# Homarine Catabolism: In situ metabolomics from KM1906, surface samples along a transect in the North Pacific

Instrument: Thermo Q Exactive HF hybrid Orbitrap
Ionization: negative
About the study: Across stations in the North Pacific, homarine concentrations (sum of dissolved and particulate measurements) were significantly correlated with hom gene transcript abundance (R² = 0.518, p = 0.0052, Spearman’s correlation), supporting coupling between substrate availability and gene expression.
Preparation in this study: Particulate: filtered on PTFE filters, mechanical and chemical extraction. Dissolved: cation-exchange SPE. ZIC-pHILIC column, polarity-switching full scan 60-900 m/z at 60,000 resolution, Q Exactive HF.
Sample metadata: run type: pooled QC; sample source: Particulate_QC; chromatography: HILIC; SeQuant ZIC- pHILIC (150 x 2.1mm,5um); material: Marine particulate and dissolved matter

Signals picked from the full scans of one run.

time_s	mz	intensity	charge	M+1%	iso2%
526	137.891	1.0e5	-	-	-
526	136.051	1.0e5	-	-	-
526	345.878	9.5e4	-	-	-
526	211.278	8.8e4	-	-	-
526	242.103	8.6e4	-	-	-
526	108.019	8.2e4	-	-	-
526	170.045	7.5e4	-	-	-
527	335.017	1.8e5	-	-	-
527	82.040	1.8e5	-	-	-
527	82.029	1.8e5	-	-	-
527	132.899	1.6e5	-	-	-
527	65.013	1.5e5	-	-	-
527	123.055	1.5e5	-	-	-
527	372.118	1.2e5	-	-	-
527	240.006	9.3e4	-	-	-
527	173.081	8.7e4	-	-	-
527	143.070	7.6e4	-	-	-
527	211.786	7.4e4	-	-	-
527	242.176	7.3e4	-	-	-
528	356.875	4.0e5	-	-	-
528	74.961	1.6e5	-	-	-
528	215.781	9.1e4	-	-	-
528	452.846	8.2e4	-	-	-
529	357.859	2.3e5	-	-	-
529	354.878	1.2e5	-	-	-
529	166.850	1.1e5	-	-	-
529	330.885	7.0e4	-	-	-
529	358.873	3.3e5	-	-	-
529	360.871	1.5e5	-	-	-
529	124.039	5.8e4	-	-	-
530	214.081	2.8e5	-	-	-
530	373.872	2.0e5	-	-	-
530	146.045	2.0e5	-	-	-
530	146.024	6.7e4	-	-	-
530	239.140	6.6e4	-	-	-
530	259.936	5.3e4	-	-	-
531	355.861	1.6e5	-	-	-
531	360.853	6.6e4	-	-	-
531	165.040	6.3e4	-	-	-
532	135.894	2.4e5	-	-	-
532	187.061	1.1e5	-	-	-
532	138.022	8.0e4	-	-	-
533	298.889	9.3e4	-	-	-
533	187.072	9.0e4	-	-	-
533	454.844	6.3e4	-	-	-
533	297.153	5.2e4	-	-	-
534	216.898	4.1e5	-	-	-
534	177.869	2.5e5	-	-	-
534	112.998	7.9e4	-	-	-
534	296.891	7.1e4	-	-	-
535	326.007	1.3e5	-	-	-
535	215.009	1.1e5	-	-	-
535	378.863	9.9e4	-	-	-
535	211.277	7.0e4	-	-	-
535	235.953	6.0e4	-	-	-
535	112.984	5.8e4	-	-	-
535	154.086	5.2e4	-	-	-
536	175.871	1.5e5	-	-	-
536	179.867	1.2e5	-	-	-
536	132.953	9.9e4	-	-	-
536	61.115	8.9e4	-	-	-
536	184.827	6.3e4	-	-	-
537	256.059	1.6e5	-	-	-
537	414.876	9.1e4	-	-	-
537	170.996	6.3e4	-	-	-
538	324.009	1.3e5	-	-	-
538	153.066	8.8e4	-	-	-
538	286.188	6.3e4	-	-	-
538	122.900	5.6e4	-	-	-
539	287.911	2.6e5	1	22	-
539	212.928	1.8e5	-	-	-
539	170.832	1.3e5	-	-	-
539	201.113	1.2e5	-	-	-
539	114.894	1.1e5	-	-	-
539	316.915	1.1e5	-	-	-
539	346.871	8.1e4	-	-	-
540	440.872	1.8e5	-	-	-
540	390.886	1.3e5	-	-	-
540	338.895	9.1e4	-	-	-
540	234.921	8.6e4	-	-	-
540	234.991	8.1e4	-	-	-
540	232.993	6.7e4	-	-	-
540	197.807	6.0e4	-	-	-
540	172.830	5.6e4	-	-	-
540	281.249	5.3e4	-	-	-
540	314.917	2.1e5	-	-	-
540	116.892	1.4e5	-	-	-
540	312.919	1.1e5	-	-	-
540	212.235	7.1e4	-	-	-
540	118.889	5.8e4	-	-	-
541	61.017	1.9e5	-	-	-
541	245.086	1.2e5	-	-	-
542	130.956	2.2e5	-	-	-
542	310.902	7.1e4	-	-	-
543	364.889	1.7e5	-	-	-
543	167.836	1.4e5	-	-	-
543	396.865	7.7e4	-	-	-
543	316.902	7.3e4	-	-	-
543	379.909	7.2e4	-	-	-
543	150.055	5.9e4	-	-	-
544	140.871	2.9e5	-	-	-
544	169.833	1.8e5	-	-	-
544	328.169	1.2e5	-	-	-
544	334.913	1.0e5	-	-	-
544	439.876	9.4e4	-	-	-
544	203.067	8.4e4	-	-	-
544	392.883	6.7e4	-	-	-
544	150.886	6.6e4	-	-	-
544	240.783	6.3e4	-	-	-
545	380.906	1.2e5	-	-	-
545	89.023	1.1e5	-	-	-
545	168.835	7.6e4	-	-	-
545	412.147	6.0e4	-	-	-
545	120.903	5.5e4	-	-	-
546	132.867	3.7e5	-	-	-
546	108.995	1.4e5	-	-	-
546	61.001	1.2e5	-	-	-
546	115.003	7.3e4	-	-	-
546	441.872	6.3e4	-	-	-
546	518.850	6.1e4	-	-	-
546	442.868	5.7e4	-	-	-
547	211.931	2.4e5	-	-	-
547	114.055	2.0e5	-	-	-
547	136.862	1.5e5	-	-	-
547	171.831	9.2e4	-	-	-
547	173.957	7.6e4	-	-	-
547	259.936	7.3e4	-	-	-
547	179.055	7.3e4	-	-	-
547	348.869	6.7e4	-	-	-
548	227.064	5.4e4	-	-	-
549	364.009	1.3e5	-	-	-
549	315.905	1.2e5	-	-	-
549	290.906	7.5e4	-	-	-
549	76.953	6.8e4	-	-	-
549	78.950	6.4e4	-	-	-
550	311.912	3.8e5	-	-	-
550	195.050	2.8e5	-	-	-
550	134.864	2.7e5	-	-	-
550	362.011	1.5e5	-	-	-
550	335.902	1.3e5	-	-	-
550	268.902	7.5e4	-	-	-
550	132.867	4.1e5	-	-	-
550	185.021	1.2e5	-	-	-
550	210.938	8.3e4	-	-	-
550	366.886	6.3e4	-	-	-
551	313.908	3.9e5	-	-	-
552	289.909	1.2e5	-	-	-
552	68.013	1.1e5	-	-	-
552	121.051	9.9e4	-	-	-
552	121.099	7.8e4	-	-	-
552	81.045	5.8e4	-	-	-
553	107.035	3.4e5	-	-	-
553	132.056	2.1e5	-	-	-
553	145.051	1.6e5	-	-	-
553	91.029	1.5e5	-	-	-
553	233.924	1.3e5	-	-	-
553	65.013	9.7e4	-	-	-
553	130.040	9.6e4	-	-	-
553	93.019	8.7e4	-	-	-
553	157.051	8.7e4	-	-	-
553	65.997	7.8e4	-	-	-
553	105.045	6.3e4	-	-	-
553	90.009	6.0e4	-	-	-
553	93.008	6.0e4	-	-	-
554	434.893	1.5e5	-	-	-
554	433.896	6.3e4	-	-	-
554	391.886	5.8e4	-	-	-
555	154.946	2.6e5	-	-	-
555	256.094	8.8e4	-	-	-
556	276.932	4.2e5	-	-	-
556	194.803	8.9e4	-	-	-
556	406.902	5.3e4	-	-	-
558	196.064	1.5e5	-	-	-
558	260.918	1.2e5	-	-	-
558	61.017	7.5e4	-	-	-
558	169.097	7.4e4	-	-	-
558	278.928	6.1e4	-	-	-
558	292.891	5.2e4	-	-	-
558	164.839	5.2e4	-	-	-
559	152.883	5.5e4	-	-	-
560	257.925	2.7e5	-	-	-
560	96.921	2.6e5	-	-	-
560	259.921	1.8e5	-	-	-
561	140.871	1.1e5	-	-	-
561	228.070	5.4e4	-	-	-
562	145.051	2.0e5	-	-	-
562	136.051	1.0e5	-	-	-
562	133.051	1.0e5	-	-	-
562	148.051	9.0e4	-	-	-
562	186.078	7.9e4	-	-	-
562	150.066	7.6e4	-	-	-
562	61.998	7.5e4	-	-	-
562	175.061	6.7e4	-	-	-
562	114.935	6.2e4	-	-	-
562	147.067	6.2e4	-	-	-
562	161.045	5.3e4	-	-	-
563	132.056	3.5e5	-	-	-
563	107.035	3.3e5	-	-	-
563	130.040	1.6e5	-	-	-
563	131.035	1.5e5	-	-	-
563	120.056	1.5e5	-	-	-
563	171.066	1.2e5	-	-	-
563	157.051	1.1e5	-	-	-
563	118.040	1.0e5	-	-	-
563	134.035	1.0e5	-	-	-
563	121.051	9.9e4	-	-	-
563	105.045	8.2e4	-	-	-
563	163.062	7.3e4	-	-	-
563	93.008	7.3e4	-	-	-
563	144.056	6.4e4	-	-	-
563	122.035	6.4e4	-	-	-
563	346.871	6.4e4	-	-	-
564	257.939	1.6e5	-	-	-
564	277.931	1.0e5	-	-	-
565	154.017	1.3e5	-	-	-
565	450.140	1.3e5	-	-	-
565	414.163	1.0e5	-	-	-
565	259.936	5.5e4	-	-	-
566	123.948	6.9e4	-	-	-
569	275.935	1.3e5	-	-	-
570	182.093	1.0e5	-	-	-
570	188.092	9.7e4	-	-	-
570	293.114	6.1e4	-	-	-
571	87.971	1.9e5	-	-	-
571	95.979	3.6e5	-	-	-
571	180.066	1.3e5	-	-	-
571	204.037	6.2e4	-	-	-
572	254.938	1.4e5	-	-	-
572	61.017	5.8e4	-	-	-
572	227.058	5.2e4	-	-	-
573	166.063	2.2e5	-	-	-
574	152.001	1.3e5	-	-	-
575	253.093	2.1e5	1	12	-
575	141.066	1.7e5	-	-	-
575	217.029	6.9e4	-	-	-
576	215.032	2.2e5	-	-	-
576	80.964	1.4e5	-	-	-
576	202.040	8.7e4	-	-	-
577	259.130	1.5e5	-	-	-
579	168.060	6.6e4	-	-	-
580	123.948	8.8e4	-	-	-
581	234.931	1.1e5	-	-	-
581	199.953	1.0e5	-	-	-
581	175.072	7.4e4	-	-	-
581	258.182	6.4e4	-	-	-
581	98.973	5.9e4	-	-	-
583	253.942	6.7e4	-	-	-
584	61.001	7.1e4	-	-	-
584	79.956	5.3e4	-	-	-
586	166.036	3.1e5	-	-	-
586	181.047	9.9e4	-	-	-
586	133.051	9.4e4	-	-	-
586	110.035	7.0e4	-	-	-
587	197.957	2.0e5	-	-	-
587	251.945	8.3e4	-	-	-
590	95.979	2.3e5	-	-	-
590	157.005	5.7e4	-	-	-
591	74.939	2.5e5	-	-	-
591	216.099	1.3e5	-	-	-
591	459.139	5.2e4	-	-	-
592	252.941	3.0e5	-	-	-
592	159.077	5.6e4	-	-	-
594	132.953	7.5e4	-	-	-
594	200.951	6.5e4	-	-	-
595	127.050	2.2e5	-	-	-
595	250.049	1.1e5	-	-	-
595	196.074	7.3e4	-	-	-
595	93.019	5.2e4	-	-	-
596	150.055	1.2e5	-	-	-
596	109.040	8.0e4	-	-	-
596	280.059	5.7e4	-	-	-
598	180.044	7.4e4	-	-	-
599	123.948	1.4e5	-	-	-
599	269.114	7.7e4	-	-	-
599	157.036	5.4e4	-	-	-
600	248.052	2.7e5	-	-	-
601	127.050	2.9e5	-	-	-
601	157.051	8.3e4	-	-	-
602	107.035	1.9e5	-	-	-
602	132.056	1.4e5	-	-	-
602	145.051	1.3e5	-	-	-
602	130.040	8.5e4	-	-	-
602	133.051	7.4e4	-	-	-
602	171.067	7.4e4	-	-	-
602	159.067	6.8e4	-	-	-
602	131.035	6.4e4	-	-	-
603	118.040	7.1e4	-	-	-
603	110.035	5.6e4	-	-	-
605	105.018	5.7e4	-	-	-
606	306.088	6.9e4	-	-	-
607	143.045	1.7e5	-	-	-
607	308.085	6.0e4	-	-	-
609	270.111	2.1e5	1	16	33
610	96.921	2.4e5	-	-	-
610	81.045	7.6e4	-	-	-
611	125.945	2.2e5	-	-	-
611	130.956	1.6e5	-	-	-
613	155.011	6.9e4	-	-	-
616	187.061	9.7e4	-	-	-
617	96.921	2.3e5	-	-	-
617	80.964	6.7e4	-	-	-
618	292.070	9.8e4	-	-	-
618	169.008	8.0e4	-	-	-
620	253.093	5.3e4	-	-	-
623	181.071	1.2e5	-	-	-
623	92.024	5.6e4	-	-	-
626	283.130	5.9e4	-	-	-
628	123.901	8.1e4	-	-	-
629	327.120	2.5e5	-	-	-
631	108.919	2.2e5	-	-	-
631	152.995	9.7e4	-	-	-
632	173.081	7.5e4	-	-	-
634	273.121	1.3e5	-	-	-
634	571.991	5.9e4	-	-	-
635	182.031	6.3e4	-	-	-
636	83.024	1.4e5	-	-	-
636	168.024	1.1e5	-	-	-
636	607.659	5.8e4	-	-	-
638	149.045	8.4e4	-	-	-
639	427.653	1.0e5	-	-	-
639	239.004	5.8e4	-	-	-
639	93.019	5.7e4	-	-	-
639	728.005	5.6e4	-	-	-
640	107.035	1.1e5	-	-	-
640	781.674	6.6e4	-	-	-
640	643.661	6.0e4	-	-	-
640	572.990	5.5e4	-	-	-
640	130.040	5.2e4	-	-	-
641	160.061	1.5e5	-	-	-
641	445.321	9.1e4	-	-	-
641	301.141	6.9e4	-	-	-
642	819.007	7.4e4	-	-	-
642	481.323	7.0e4	-	-	-
642	661.995	5.3e4	-	-	-
643	345.130	2.4e5	1	18	-
643	623.996	2.2e5	-	-	-
643	383.484	1.9e5	-	-	-
643	358.980	1.7e5	-	-	-
643	784.005	1.4e5	-	-	-
643	677.665	1.2e5	-	-	-
643	497.659	1.0e5	-	-	-
643	835.011	9.6e4	-	-	-
643	834.012	9.4e4	-	-	-
643	542.494	8.7e4	-	-	-
643	544.492	8.5e4	-	-	-
643	731.002	8.0e4	3	96	-
643	820.338	6.8e4	-	-	-
643	838.504	6.6e4	1	58	-
643	426.988	5.9e4	-	-	-
643	698.661	5.4e4	-	-	-
643	589.326	5.4e4	-	-	-
643	768.000	5.3e4	-	-	-
643	354.986	3.8e5	-	-	-
643	462.990	3.7e5	-	-	-
643	384.483	1.7e5	-	-	-
643	621.999	1.6e5	-	-	-
643	410.984	1.6e5	-	-	-
643	543.493	1.2e5	-	-	-
643	203.056	1.1e5	-	-	-
643	276.479	9.7e4	-	-	-
643	551.328	9.5e4	-	-	-
643	802.671	9.3e4	-	-	-
643	599.492	8.3e4	-	-	-
643	678.331	7.4e4	-	-	-
643	800.007	7.2e4	-	-	-
643	821.003	6.7e4	-	-	-
643	517.324	6.7e4	-	-	-
643	446.653	6.3e4	-	-	-
643	837.506	6.3e4	-	-	-
643	515.327	6.3e4	-	-	-
643	695.000	6.0e4	-	-	-
643	567.997	5.4e4	-	-	-
644	838.671	2.6e5	-	-	-
644	839.337	2.4e5	-	-	-
644	299.985	2.2e5	-	-	-
644	91.966	2.0e5	-	-	-
644	517.990	1.8e5	1	40	-
644	127.942	1.7e5	-	-	-
644	461.991	1.6e5	-	-	-
644	436.488	1.6e5	-	-	-
644	490.489	1.5e5	-	-	-
644	697.330	1.4e5	-	-	-
644	732.000	1.2e5	-	-	-
644	641.664	1.1e5	-	-	-
644	804.001	1.0e5	-	-	-
644	552.659	9.7e4	-	-	-
644	800.673	9.6e4	-	-	-
644	551.994	9.5e4	-	-	-
644	782.007	9.0e4	3	92	-
644	767.334	8.4e4	-	-	-
644	639.001	7.7e4	-	-	-
644	841.002	7.6e4	3	99	-
644	300.984	7.6e4	-	-	-
644	766.669	7.2e4	-	-	-
644	757.503	7.1e4	-	-	-
644	541.495	6.6e4	-	-	-
644	304.978	6.1e4	-	-	-
644	765.337	5.3e4	-	-	-
645	464.986	2.8e5	-	-	-
645	174.076	2.6e5	-	-	-
